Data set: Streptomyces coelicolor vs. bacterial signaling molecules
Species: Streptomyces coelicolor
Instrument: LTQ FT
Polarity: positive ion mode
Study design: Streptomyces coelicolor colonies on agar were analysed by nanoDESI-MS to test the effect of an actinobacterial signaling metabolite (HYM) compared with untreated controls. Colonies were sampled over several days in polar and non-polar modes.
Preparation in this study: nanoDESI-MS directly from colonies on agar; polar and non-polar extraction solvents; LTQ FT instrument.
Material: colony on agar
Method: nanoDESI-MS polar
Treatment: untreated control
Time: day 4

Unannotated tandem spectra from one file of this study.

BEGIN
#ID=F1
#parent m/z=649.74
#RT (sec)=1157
m/z (Th) | Relative intensity
:--- | :---
307.00 | 13
325.08 | 22
407.16 | 12
447.13 | 14
449.17 | 13
460.21 | 11
477.23 | 21
489.21 | 20
504.25 | 16
507.20 | 71
508.25 | 18
522.19 | 15
549.31 | 15
550.29 | 22
567.30 | 19
574.32 | 24
589.31 | 58
590.33 | 16
603.32 | 51
604.27 | 19
631.27 | 100
632.24 | 43
END

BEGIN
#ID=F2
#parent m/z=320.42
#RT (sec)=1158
m/z (Th) | Relative intensity
:--- | :---
139.92 | 13
173.88 | 18
191.03 | 21
201.14 | 55
201.96 | 18
203.08 | 10
204.04 | 33
245.99 | 22
252.01 | 10
259.04 | 67
260.04 | 21
261.16 | 22
261.98 | 11
275.00 | 20
276.87 | 32
292.21 | 10
293.02 | 23
301.08 | 95
302.12 | 44
303.03 | 100
304.02 | 20
311.96 | 24
END

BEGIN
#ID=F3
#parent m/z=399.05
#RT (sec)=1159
m/z (Th) | Relative intensity
:--- | :---
156.00 | 11
163.01 | 8
206.93 | 40
207.94 | 5
229.99 | 9
245.96 | 4
250.05 | 100
251.11 | 5
251.97 | 6
263.99 | 4
270.11 | 8
298.07 | 45
313.99 | 9
325.13 | 4
329.88 | 5
331.03 | 5
353.18 | 4
354.13 | 6
380.17 | 59
381.12 | 39
381.95 | 82
382.99 | 6
END

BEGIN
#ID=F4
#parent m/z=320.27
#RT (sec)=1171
m/z (Th) | Relative intensity
:--- | :---
173.88 | 9
190.96 | 12
200.98 | 38
202.07 | 17
204.06 | 25
245.91 | 21
250.99 | 24
259.06 | 66
260.06 | 16
261.10 | 16
262.05 | 9
273.03 | 9
274.13 | 6
275.07 | 17
276.11 | 11
276.93 | 19
289.11 | 6
293.08 | 16
301.07 | 100
302.06 | 36
303.06 | 56
304.05 | 11
END

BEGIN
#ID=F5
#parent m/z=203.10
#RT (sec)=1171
m/z (Th) | Relative intensity
:--- | :---
73.81 | 100
84.90 | 8
98.82 | 6
99.95 | 9
112.90 | 7
117.95 | 72
125.14 | 11
140.01 | 11
142.88 | 54
156.07 | 15
157.88 | 52
159.95 | 10
161.94 | 7
163.14 | 6
173.83 | 36
175.10 | 9
183.06 | 14
183.91 | 7
184.94 | 68
185.99 | 21
191.81 | 75
194.12 | 8
END

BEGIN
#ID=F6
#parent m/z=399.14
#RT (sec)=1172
m/z (Th) | Relative intensity
:--- | :---
140.06 | 5
155.94 | 9
162.99 | 5
206.93 | 21
229.98 | 5
245.81 | 5
250.04 | 100
250.97 | 9
252.08 | 8
269.95 | 8
298.08 | 48
313.98 | 7
329.89 | 5
331.00 | 5
352.11 | 5
353.08 | 5
354.07 | 6
355.03 | 4
380.16 | 45
381.13 | 32
381.95 | 62
382.93 | 8
END

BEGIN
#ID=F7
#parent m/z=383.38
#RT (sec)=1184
m/z (Th) | Relative intensity
:--- | :---
117.98 | 5
139.99 | 6
155.95 | 10
190.96 | 10
202.96 | 100
235.12 | 9
239.14 | 7
275.77 | 16
285.16 | 5
292.81 | 5
297.97 | 5
313.86 | 6
322.04 | 7
323.83 | 30
335.82 | 74
337.12 | 11
338.12 | 5
340.14 | 6
364.17 | 34
365.09 | 22
366.08 | 32
367.01 | 6
END

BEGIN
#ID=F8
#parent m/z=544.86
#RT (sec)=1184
m/z (Th) | Relative intensity
:--- | :---
324.02 | 14
376.04 | 36
382.18 | 15
384.11 | 16
385.26 | 17
398.01 | 77
398.98 | 30
414.07 | 14
415.80 | 26
417.08 | 21
425.10 | 25
426.28 | 39
427.21 | 15
443.18 | 32
480.11 | 15
498.01 | 58
499.16 | 18
500.09 | 21
525.27 | 39
526.07 | 100
527.05 | 91
528.19 | 38
END

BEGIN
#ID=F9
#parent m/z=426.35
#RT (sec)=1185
m/z (Th) | Relative intensity
:--- | :---
165.00 | 34
166.09 | 5
175.19 | 13
183.19 | 22
201.13 | 100
213.91 | 20
234.91 | 4
277.41 | 16
325.09 | 6
380.35 | 37
394.23 | 11
408.34 | 51
409.27 | 5
END

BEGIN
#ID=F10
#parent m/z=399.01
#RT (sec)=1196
m/z (Th) | Relative intensity
:--- | :---
155.95 | 7
162.91 | 5
191.09 | 3
206.97 | 41
207.96 | 7
229.92 | 10
245.93 | 6
250.07 | 52
250.91 | 4
252.06 | 3
269.91 | 10
284.11 | 3
298.03 | 25
313.87 | 10
325.12 | 3
330.04 | 5
331.04 | 4
352.06 | 4
354.01 | 7
380.10 | 53
381.04 | 41
381.95 | 100
END

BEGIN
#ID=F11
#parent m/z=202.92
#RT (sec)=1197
m/z (Th) | Relative intensity
:--- | :---
73.84 | 74
84.84 | 7
99.93 | 6
112.93 | 12
117.97 | 48
142.91 | 42
154.82 | 6
155.92 | 23
157.93 | 100
158.99 | 8
164.98 | 6
173.88 | 57
174.99 | 17
179.95 | 8
182.34 | 5
182.97 | 7
183.94 | 8
184.99 | 57
186.00 | 36
187.84 | 7
191.84 | 94
192.91 | 6
END

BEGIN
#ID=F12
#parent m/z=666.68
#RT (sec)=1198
m/z (Th) | Relative intensity
:--- | :---
423.14 | 13
465.15 | 11
476.16 | 11
477.21 | 11
480.26 | 15
493.29 | 19
505.18 | 13
520.22 | 19
523.17 | 100
524.20 | 22
538.22 | 20
550.25 | 20
567.38 | 22
590.16 | 30
605.26 | 74
606.24 | 18
619.27 | 52
620.29 | 17
623.22 | 11
647.22 | 83
648.25 | 31
649.28 | 15
END

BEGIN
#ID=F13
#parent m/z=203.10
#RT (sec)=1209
m/z (Th) | Relative intensity
:--- | :---
73.88 | 100
84.61 | 14
99.91 | 18
112.93 | 14
117.96 | 64
124.94 | 16
142.94 | 67
155.95 | 10
157.88 | 74
158.88 | 9
159.83 | 15
160.81 | 10
162.02 | 12
173.94 | 28
174.99 | 15
183.02 | 14
184.08 | 21
184.94 | 100
185.97 | 15
190.97 | 12
191.95 | 86
194.61 | 8
END

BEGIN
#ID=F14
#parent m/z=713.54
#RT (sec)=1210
m/z (Th) | Relative intensity
:--- | :---
267.23 | 6
303.25 | 13
319.18 | 96
370.14 | 12
385.25 | 15
395.23 | 84
401.34 | 52
503.36 | 15
513.42 | 63
565.05 | 7
566.06 | 14
593.24 | 7
594.32 | 12
595.30 | 100
612.32 | 14
666.09 | 14
668.12 | 13
669.15 | 11
694.00 | 14
694.62 | 10
695.25 | 19
696.17 | 7
END

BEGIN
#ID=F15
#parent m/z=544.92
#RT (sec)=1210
m/z (Th) | Relative intensity
:--- | :---
319.30 | 22
345.38 | 12
363.83 | 14
376.05 | 36
383.99 | 15
397.05 | 12
398.07 | 68
398.94 | 34
415.08 | 18
415.92 | 22
424.07 | 13
425.28 | 43
426.23 | 35
427.17 | 21
443.31 | 29
459.96 | 12
483.93 | 17
498.15 | 47
525.29 | 22
526.13 | 100
527.17 | 89
528.22 | 41
END

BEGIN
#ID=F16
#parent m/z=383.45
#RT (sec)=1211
m/z (Th) | Relative intensity
:--- | :---
140.00 | 9
156.01 | 11
185.99 | 6
191.00 | 14
202.90 | 100
235.00 | 9
236.03 | 5
239.08 | 6
254.09 | 7
263.94 | 12
267.00 | 8
268.07 | 6
275.81 | 12
323.93 | 48
335.83 | 39
336.97 | 10
338.03 | 5
339.93 | 5
364.06 | 36
365.10 | 29
366.03 | 41
367.17 | 6
END

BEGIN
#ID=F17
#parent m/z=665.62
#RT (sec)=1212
m/z (Th) | Relative intensity
:--- | :---
278.19 | 24
423.10 | 36
439.14 | 5
447.59 | 9
465.37 | 100
466.19 | 54
565.49 | 41
566.49 | 31
647.42 | 39
648.35 | 13
END

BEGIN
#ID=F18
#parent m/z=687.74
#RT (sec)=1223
m/z (Th) | Relative intensity
:--- | :---
201.16 | 16
319.28 | 45
369.33 | 49
401.26 | 26
464.01 | 29
487.47 | 33
492.07 | 20
540.20 | 22
541.10 | 15
569.39 | 50
570.36 | 15
571.21 | 21
603.00 | 23
614.33 | 17
629.13 | 15
642.18 | 36
643.04 | 17
658.25 | 15
668.03 | 64
669.02 | 100
670.13 | 82
670.96 | 28
END

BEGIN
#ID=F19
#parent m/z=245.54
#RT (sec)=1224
m/z (Th) | Relative intensity
:--- | :---
83.85 | 10
119.94 | 43
128.98 | 18
147.07 | 12
155.92 | 40
158.87 | 12
163.10 | 14
174.03 | 14
181.01 | 100
182.02 | 16
184.99 | 71
185.93 | 15
200.06 | 17
201.04 | 13
202.00 | 11
203.96 | 14
217.00 | 94
218.06 | 10
221.95 | 10
227.02 | 82
228.04 | 53
228.99 | 12
END

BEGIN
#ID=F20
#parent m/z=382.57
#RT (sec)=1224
m/z (Th) | Relative intensity
:--- | :---
139.94 | 12
155.98 | 16
186.13 | 10
190.93 | 20
229.60 | 6
230.11 | 8
235.09 | 26
239.07 | 13
240.01 | 7
265.02 | 7
275.70 | 46
297.79 | 7
314.04 | 11
315.06 | 7
335.77 | 100
336.88 | 9
338.11 | 7
339.06 | 7
362.99 | 24
364.06 | 31
365.03 | 26
366.05 | 27
END

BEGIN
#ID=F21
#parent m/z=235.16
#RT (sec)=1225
m/z (Th) | Relative intensity
:--- | :---
174.13 | 20
175.10 | 10
191.83 | 8
192.99 | 12
199.00 | 4
207.18 | 27
216.43 | 24
217.03 | 100
218.03 | 13
END
